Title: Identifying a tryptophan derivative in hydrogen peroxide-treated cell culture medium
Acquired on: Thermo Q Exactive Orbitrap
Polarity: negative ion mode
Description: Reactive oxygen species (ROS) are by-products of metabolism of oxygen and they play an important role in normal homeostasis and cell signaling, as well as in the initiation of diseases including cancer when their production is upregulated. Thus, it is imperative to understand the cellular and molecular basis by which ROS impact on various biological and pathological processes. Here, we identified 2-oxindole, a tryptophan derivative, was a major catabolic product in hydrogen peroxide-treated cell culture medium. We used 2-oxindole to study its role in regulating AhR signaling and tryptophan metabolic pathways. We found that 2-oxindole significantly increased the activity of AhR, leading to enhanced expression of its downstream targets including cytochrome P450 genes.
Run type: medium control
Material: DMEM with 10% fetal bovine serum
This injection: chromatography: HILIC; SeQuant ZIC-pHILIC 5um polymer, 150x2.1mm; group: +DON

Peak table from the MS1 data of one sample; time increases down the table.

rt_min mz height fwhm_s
4.02 125.1079 2.4e4 11
4.06 141.0547 2.1e4 29
4.11 185.0827 9.8e4 7
4.13 162.0044 2.8e4 67
4.13 139.0060 2.1e4 26
4.17 164.0201 1.5e5 27
4.17 152.0377 1.2e5 29
4.19 106.0599 2.4e5 9
4.19 107.0557 8.1e4 11
4.19 102.0631 3.9e4 38
4.19 188.9856 3.3e4 10
4.19 199.0812 3.1e4 44
4.22 134.0462 8.0e4 43
4.22 143.0354 6.5e4 30
4.22 187.0984 3.9e4 24
4.22 106.0996 3.2e4 6
4.22 203.0569 2.6e4 34
4.22 125.0539 2.6e4 119
4.22 217.0726 2.6e4 29
4.22 181.0513 2.5e4 21
4.22 144.0431 2.1e4 12
4.22 129.0447 2.1e4 16
4.22 186.0414 2.1e4 29
4.22 244.0839 2.1e4 9
4.22 162.0300 2.1e4 25
4.24 112.0505 4.7e4 54
4.24 136.8620 3.0e4 25
4.24 111.0382 2.8e4 40
4.24 93.0277 2.7e4 25
4.26 148.0619 1.3e5 51
4.26 164.0569 8.4e4 67
4.26 134.0587 7.1e4 53
4.26 179.0930 4.2e4 61
4.26 196.8662 3.1e4 17
4.26 159.1017 3.0e4 57
4.26 158.0813 2.8e4 48
4.26 225.7956 2.4e4 19
4.26 199.0980 2.3e4 34
4.26 296.1267 2.2e4 11
4.26 132.0299 2.1e4 30
